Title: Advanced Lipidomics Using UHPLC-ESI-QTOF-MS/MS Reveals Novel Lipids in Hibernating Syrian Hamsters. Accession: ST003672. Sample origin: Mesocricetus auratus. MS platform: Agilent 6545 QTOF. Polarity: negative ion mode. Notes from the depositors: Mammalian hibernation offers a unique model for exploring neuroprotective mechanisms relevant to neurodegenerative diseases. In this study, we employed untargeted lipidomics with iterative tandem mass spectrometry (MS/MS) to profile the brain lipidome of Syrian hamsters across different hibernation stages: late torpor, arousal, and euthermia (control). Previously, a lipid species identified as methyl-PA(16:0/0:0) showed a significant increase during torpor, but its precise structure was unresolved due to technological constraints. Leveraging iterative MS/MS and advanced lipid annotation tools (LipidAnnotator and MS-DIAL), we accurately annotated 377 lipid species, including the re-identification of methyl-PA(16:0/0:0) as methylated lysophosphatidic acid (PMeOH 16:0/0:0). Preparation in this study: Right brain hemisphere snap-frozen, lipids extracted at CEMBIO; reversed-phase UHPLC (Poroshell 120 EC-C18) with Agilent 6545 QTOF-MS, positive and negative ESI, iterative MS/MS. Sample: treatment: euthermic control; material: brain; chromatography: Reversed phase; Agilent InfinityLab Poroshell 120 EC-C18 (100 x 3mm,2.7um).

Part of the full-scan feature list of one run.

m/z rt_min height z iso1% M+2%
172.830 4.72 1.5e3 - - -
421.368 4.72 9.0e2 1 37 -
514.324 4.72 7.9e2 - - -
414.358 4.75 1.7e3 - - -
182.935 4.78 7.8e2 - - -
401.327 4.79 4.5e3 1 25 -
468.281 4.79 3.0e3 - - -
407.352 4.79 7.3e2 - - -
297.046 4.81 2.6e3 1 29 14
820.186 4.81 2.1e3 1 75 67
869.203 4.81 1.4e3 - - -
1229.578 4.81 7.9e2 1 95 -
793.167 4.82 4.0e3 1 74 79
149.009 4.82 2.8e3 - - -
870.203 4.82 1.5e3 1 66 34
750.482 4.82 1.0e3 - - -
440.375 4.83 1.9e3 1 30 -
555.259 4.84 8.4e2 - - -
1208.575 4.85 7.3e2 2 116 -
865.502 4.86 2.1e3 1 60 -
427.342 4.86 1.8e3 1 40 -
419.306 4.86 1.0e3 - - -
102.964 4.88 1.5e3 - - -
472.278 4.91 7.3e2 - - -
916.471 4.92 1.5e3 2 90 -
383.352 4.94 2.8e3 1 32 -
1095.023 4.95 2.5e3 2 124 -
411.347 4.95 2.3e3 - - -
430.984 4.95 7.5e2 - - -
1084.032 4.96 3.8e3 2 115 -
1136.024 4.96 1.5e3 2 108 -
146.008 4.97 7.4e2 - - -
517.297 4.98 1.3e3 - - -
471.369 4.99 1.7e3 1 40 -
1167.010 5.01 1.4e3 2 112 -
1137.512 5.01 8.9e2 2 76 -
1158.012 5.01 8.1e2 - - -
470.277 5.02 5.0e3 - - -
1115.019 5.02 5.0e3 2 101 -
468.281 5.02 4.5e3 - - -
1156.019 5.02 2.5e3 2 86 -
127.054 5.02 1.9e3 - - -
1126.010 5.02 1.6e3 2 106 -
519.283 5.02 1.4e3 1 34 -
131.034 5.02 1.1e3 - - -
521.274 5.03 2.9e3 1 32 -
1197.019 5.03 8.3e2 2 93 -
239.066 5.06 1.2e3 - - -
446.961 5.07 9.8e2 - - -
421.308 5.08 6.0e3 1 31 42
405.338 5.08 3.3e3 1 26 -
519.347 5.08 2.0e3 - - -
188.961 5.08 9.9e2 - - -
607.420 5.09 1.9e3 1 41 -
669.603 5.09 1.1e3 1 55 -
421.368 5.09 9.7e2 - - -
641.572 5.09 9.2e2 - - -
431.336 5.09 8.8e2 - - -
406.309 5.09 7.5e2 - - -
520.351 5.11 8.9e2 - - -
170.965 5.13 7.8e2 - - -
941.003 5.14 5.3e3 - - -
148.982 5.14 7.3e2 - - -
174.827 5.14 7.3e2 - - -
471.368 5.14 5.7e3 1 32 -
537.380 5.15 8.6e2 1 37 -
223.021 5.19 1.8e3 - - -
227.942 5.19 8.7e2 - - -
116.972 5.24 1.4e3 - - -
518.298 5.24 7.4e2 - - -
158.974 5.25 1.4e3 - - -
867.516 5.25 9.5e2 1 53 -
1516.835 5.25 8.7e2 1 82 -
1075.023 5.25 7.4e2 2 73 -
855.502 5.25 7.4e2 - - -
806.986 5.27 1.0e3 - - -
878.497 5.28 1.5e3 1 52 -
551.013 5.30 1.1e3 - - -
170.968 5.33 7.3e2 - - -
905.518 5.34 1.6e3 1 52 24
949.476 5.34 1.1e3 2 94 -
841.502 5.34 9.7e2 1 39 -
188.960 5.34 8.5e2 - - -
938.485 5.35 2.3e3 2 118 -
126.058 5.39 8.8e2 - - -
794.508 5.39 8.5e2 - - -
999.482 5.40 3.1e3 2 109 -
571.415 5.40 1.9e3 1 32 -
1040.483 5.41 1.7e3 2 96 -
767.486 5.41 1.4e3 1 50 -
1062.466 5.41 1.2e3 2 102 -
634.409 5.41 9.4e2 1 40 -
800.936 5.41 8.2e2 2 77 -
1542.851 5.42 1.6e3 1 81 46
149.009 5.43 2.3e3 - - -
894.204 5.44 4.3e3 1 76 73
297.046 5.44 2.9e3 1 29 -
867.185 5.44 2.9e3 1 73 97
854.497 5.44 7.4e2 - - -
165.040 5.44 5.1e3 1 16 -
176.949 5.44 1.2e3 - - -
425.363 5.46 3.3e3 1 40 -
597.430 5.46 2.2e3 1 38 -
171.102 5.47 1.5e3 - - -
1010.974 5.48 2.3e3 - - -
471.279 5.48 1.5e3 - - -
660.425 5.48 1.3e3 1 47 -
1052.476 5.48 1.0e3 2 71 -
683.445 5.48 9.3e2 1 53 -
185.081 5.48 9.0e2 - - -
881.516 5.48 8.7e2 - - -
817.501 5.49 8.8e2 1 67 -
958.481 5.49 6.4e3 2 98 -
969.472 5.49 2.6e3 2 94 -
127.054 5.49 2.1e3 - - -
117.018 5.49 8.6e2 - - -
981.464 5.49 8.3e2 - - -
145.050 5.49 7.4e2 - - -
1021.464 5.50 1.2e3 2 91 -
939.464 5.50 1.1e3 1 73 -
468.282 5.51 4.8e3 - - -
1010.472 5.51 2.2e3 1 68 -
1051.473 5.51 1.7e3 2 115 -
1000.984 5.51 8.8e2 - - -
519.284 5.52 1.4e3 - - -
187.097 5.52 1.2e3 - - -
1011.973 5.52 7.7e2 - - -
376.285 5.53 1.2e3 - - -
820.524 5.55 2.7e3 1 54 29
459.368 5.56 1.3e3 - - -
819.517 5.56 8.4e2 - - -
169.983 5.58 9.7e2 - - -
485.384 5.60 9.3e2 - - -
232.170 5.60 8.0e2 - - -
348.983 5.62 8.0e2 - - -
793.501 5.63 1.5e3 1 51 -
1006.009 5.64 1.7e3 - - -
775.914 5.64 8.3e2 2 89 -
734.914 5.65 2.2e3 2 66 -
168.835 5.67 1.3e3 - - -
435.002 5.68 7.4e2 - - -
1098.048 5.74 1.9e3 2 121 -
1109.038 5.74 1.8e3 2 86 -
468.406 5.74 1.2e3 1 41 -
282.954 5.74 8.2e2 - - -
1039.926 5.75 8.7e2 - - -
445.368 5.78 7.3e2 - - -
468.281 5.80 2.7e3 - - -
102.974 5.80 1.1e3 - - -
1130.537 5.80 7.3e2 - - -
1077.042 5.81 3.9e3 1 75 13
439.378 5.81 2.5e3 1 37 -
963.521 5.81 1.7e3 1 57 -
1045.522 5.81 1.0e3 1 60 -
1129.035 5.82 1.5e3 2 131 -
110.007 5.82 1.2e3 - - -
120.039 5.82 1.1e3 - - -
411.383 5.82 9.1e2 - - -
1088.033 5.83 2.9e3 2 96 -
1077.544 5.84 4.8e3 1 26 -
807.503 5.84 9.8e2 1 59 -
1130.038 5.84 9.6e2 - - -
471.001 5.85 8.6e2 - - -
180.975 5.86 1.6e3 - - -
780.529 5.88 2.2e3 1 46 18
111.004 5.88 1.9e3 - - -
733.549 5.89 1.1e3 1 55 -
473.387 5.89 1.5e3 - - -
174.953 5.89 9.5e2 - - -
156.942 5.92 1.1e3 - - -
228.938 5.93 1.9e3 - - -
633.012 5.94 8.5e2 - - -
907.533 5.94 1.7e3 1 59 20
551.012 5.94 1.2e3 - - -
200.892 5.96 9.6e2 - - -
439.320 5.97 1.2e3 - - -
965.516 5.99 1.2e3 1 61 -
509.004 5.99 8.2e2 - - -
1021.524 5.99 5.3e3 1 55 22
996.010 5.99 5.3e3 - - -
417.332 5.99 3.9e3 1 24 -
1103.526 5.99 2.7e3 1 62 20
1185.529 5.99 1.4e3 1 56 19
1043.505 6.00 1.1e3 1 61 -
793.502 6.02 2.3e3 1 55 27
792.530 6.03 9.3e2 - - -
352.998 6.04 1.2e3 - - -
566.478 6.04 9.6e2 1 44 -
804.518 6.09 1.2e3 1 54 -
915.598 6.10 1.3e3 1 58 -
806.542 6.10 1.2e3 1 54 30
965.536 6.12 5.5e3 1 55 19
449.339 6.12 1.3e3 1 40 -
759.565 6.12 7.9e2 1 58 -
1047.539 6.13 3.0e3 1 56 26
1129.542 6.13 1.7e3 1 54 27
936.575 6.13 1.7e3 1 63 -
582.368 6.13 8.1e2 1 55 -
468.282 6.14 4.4e3 - - -
395.313 6.14 2.7e3 - - -
1626.870 6.14 2.3e3 - - -
451.330 6.14 1.2e3 1 35 -
393.317 6.14 9.3e2 - - -
394.317 6.14 8.5e2 - - -
433.369 6.14 7.3e2 - - -
819.517 6.14 2.8e3 1 48 19
469.297 6.14 1.9e3 - - -
594.455 6.14 7.2e2 - - -
771.931 6.15 3.5e3 2 93 -
482.298 6.15 1.2e3 - - -
1648.852 6.15 1.1e3 1 83 56
935.936 6.15 7.5e2 2 90 -
882.528 6.16 3.3e3 - - -
806.497 6.16 3.0e3 1 46 19
127.054 6.16 2.7e3 - - -
828.479 6.16 1.0e3 1 58 -
1566.849 6.17 2.4e3 1 83 53
1627.873 6.17 2.0e3 1 48 -
904.511 6.17 9.9e2 1 76 -
127.076 6.17 8.4e2 - - -
1545.371 6.17 7.5e2 1 62 -
946.928 6.18 7.6e2 2 108 -
745.501 6.19 2.0e3 1 53 -
499.400 6.19 1.1e3 - - -
851.505 6.20 8.5e2 1 69 -
854.495 6.24 1.6e3 - - -
832.513 6.26 4.8e3 1 56 -
941.204 6.26 3.3e3 1 75 102
149.009 6.26 2.4e3 - - -
936.496 6.26 9.1e2 1 61 -
165.040 6.27 6.2e3 1 13 9
968.223 6.27 6.0e3 1 77 76
952.500 6.27 1.5e3 2 100 -
551.017 6.27 7.5e2 - - -
297.047 6.28 2.9e3 1 26 15
916.510 6.28 1.4e3 1 58 30
1017.239 6.28 1.3e3 1 80 62
862.559 6.28 9.6e2 1 60 -
998.513 6.28 7.6e2 1 50 -
188.961 6.29 8.4e2 - - -
855.498 6.30 1.1e3 - - -
101.002 6.31 7.5e2 - - -
715.973 6.32 1.9e3 - - -
1382.815 6.32 8.2e2 1 83 -
986.545 6.33 1.1e3 1 70 -
904.543 6.34 4.2e3 1 44 -
795.517 6.34 4.5e3 1 45 16
912.575 6.34 2.4e3 1 66 24
468.282 6.35 2.8e3 - - -
983.993 6.35 1.4e3 - - -
926.524 6.35 9.4e2 1 53 -
1008.526 6.35 9.1e2 1 48 -
906.547 6.36 9.8e2 - - -
994.578 6.36 7.7e2 1 68 -
931.495 6.37 4.2e3 2 92 -
782.497 6.37 2.1e3 1 48 -
1013.999 6.37 9.3e2 2 80 -
942.486 6.38 2.3e3 2 97 -
178.944 6.39 9.0e2 - - -
779.591 6.41 1.2e3 1 53 -
760.492 6.43 2.2e3 1 56 24
859.532 6.43 8.1e2 1 53 -
149.978 6.44 2.2e3 - - -
154.947 6.44 1.1e3 - - -
1179.736 6.44 7.8e2 - - -
453.394 6.46 2.5e3 - - -
733.480 6.46 1.6e3 1 44 -
174.953 6.46 9.7e2 - - -
1013.497 6.47 9.6e2 - - -
972.496 6.48 1.5e3 2 106 -
699.477 6.48 9.4e2 1 69 -
266.981 6.48 7.7e2 - - -
771.517 6.49 1.7e3 1 50 -
379.357 6.49 1.6e3 1 34 -
454.398 6.49 9.6e2 - - -
839.563 6.49 8.9e2 - - -
932.999 6.50 1.1e3 - - -
773.532 6.51 1.3e3 1 66 -
974.511 6.51 7.4e2 1 58 -
810.508 6.52 5.6e3 1 47 15
838.560 6.52 1.2e3 - - -
892.510 6.52 1.1e3 1 60 -
830.494 6.53 7.6e2 1 54 -
767.497 6.54 9.7e2 1 43 -
481.425 6.54 1.2e3 1 39 -
871.533 6.55 3.3e3 1 57 18
599.445 6.55 7.5e2 - - -
172.830 6.56 1.4e3 - - -
970.552 6.58 2.0e3 1 64 26
1052.556 6.58 8.0e2 1 57 -
468.281 6.59 3.2e3 - - -
759.498 6.59 7.7e2 - - -
888.550 6.59 6.4e3 1 49 -
848.555 6.59 2.5e3 1 54 20
788.525 6.59 1.1e3 1 48 -
992.533 6.59 9.4e2 1 61 -
625.461 6.60 1.9e3 1 38 -
688.456 6.61 7.3e2 1 50 -
843.537 6.62 1.2e3 1 54 -
265.007 6.62 1.1e3 - - -
818.494 6.64 1.0e3 1 41 -
736.491 6.67 3.5e3 1 48 16
874.570 6.68 1.2e3 - - -
709.480 6.68 1.9e3 1 48 -
717.008 6.68 7.9e2 - - -
808.511 6.69 1.6e3 - - -
793.513 6.70 1.7e3 1 66 -
869.553 6.73 2.0e3 1 52 -
868.510 6.73 9.4e2 - - -
185.944 6.73 8.9e2 - - -
814.543 6.73 8.0e2 1 57 -
786.507 6.75 3.2e3 1 59 17
551.011 6.75 1.1e3 - - -
891.520 6.76 1.1e3 1 47 -
824.555 6.77 4.6e3 1 40 18
188.960 6.77 8.4e2 - - -
859.533 6.77 7.5e2 - - -
487.400 6.78 1.0e3 1 34 -
760.493 6.80 1.0e3 - - -
183.102 6.81 1.3e3 - - -
864.574 6.81 1.2e3 1 60 -
942.005 6.81 1.0e3 - - -
403.356 6.82 1.3e3 - - -
886.553 6.83 8.5e2 1 46 -
832.560 6.83 2.5e3 1 49 -
735.496 6.85 1.4e3 - - -
188.959 6.85 9.3e2 - - -
843.529 6.85 7.8e2 - - -
885.548 6.86 1.8e3 - - -
228.938 6.86 1.8e3 - - -
439.320 6.86 1.3e3 1 39 -
146.966 6.87 2.1e3 - - -
779.522 6.87 8.5e2 1 47 -
1000.543 6.90 8.2e2 - - -
917.536 6.91 2.1e3 1 51 -
102.974 6.91 9.4e2 - - -
999.539 6.93 1.3e3 - - -
858.575 6.94 1.5e3 1 56 26
1073.555 6.94 7.9e2 1 88 -
991.552 6.95 1.6e3 1 52 28
142.019 6.95 1.5e3 - - -
167.975 6.98 1.5e3 - - -
790.538 6.98 1.2e3 1 65 -
762.506 6.99 1.3e3 - - -
101.002 7.00 7.5e2 - - -
763.510 7.02 7.9e2 - - -
809.511 7.03 3.1e3 1 54 19
890.564 7.04 1.4e3 1 58 -
721.502 7.06 3.5e3 1 46 10
158.938 7.08 1.1e3 - - -
568.494 7.09 5.7e3 1 39 11
861.549 7.09 5.1e3 1 60 -
571.468 7.09 1.4e3 1 43 -
812.523 7.09 7.4e2 - - -
997.012 7.11 1.4e3 - - -
304.046 7.13 7.7e2 - - -
834.575 7.13 1.0e3 1 64 -
983.017 7.14 2.0e3 - - -
213.058 7.14 9.7e2 - - -
396.316 7.14 8.9e2 - - -
115.920 7.15 1.7e3 - - -
121.029 7.15 1.6e3 - - -
512.352 7.15 1.3e3 - - -
653.498 7.15 9.7e2 - - -
213.185 7.15 8.0e2 - - -
787.575 7.15 7.9e2 - - -
925.586 7.16 2.5e3 1 48 -
257.238 7.16 1.9e3 - - -
1007.589 7.16 1.3e3 1 59 -
312.297 7.16 7.6e2 - - -
459.326 7.17 4.5e3 - - -
843.583 7.17 4.3e3 1 51 18
467.410 7.17 2.3e3 - - -
1075.544 7.17 1.1e3 1 59 -
1295.564 7.17 9.0e2 1 80 -
509.003 7.17 8.3e2 - - -
403.264 7.17 8.0e2 1 38 -
495.441 7.18 9.5e2 - - -
1131.557 7.18 5.8e3 1 61 20
511.349 7.18 3.4e3 - - -
460.329 7.18 2.3e3 1 23 -
993.544 7.18 2.0e3 1 66 -
829.520 7.18 1.9e3 1 39 -
1071.537 7.18 1.8e3 1 58 31
911.523 7.18 1.1e3 - - -
681.323 7.18 8.1e2 - - -
1213.561 7.19 2.4e3 1 58 31
943.509 7.19 1.1e3 1 59 51
134.894 7.19 8.4e2 - - -
522.370 7.19 7.8e2 - - -
508.356 7.20 2.2e3 - - -
737.534 7.21 7.4e2 1 52 -
859.518 7.22 1.9e3 1 45 -
126.058 7.22 9.6e2 - - -
659.467 7.23 5.9e3 1 45 16
523.331 7.23 2.0e3 - - -
533.359 7.23 1.5e3 - - -
932.551 7.23 1.4e3 - - -
774.515 7.23 1.3e3 - - -
985.474 7.23 9.7e2 1 67 -
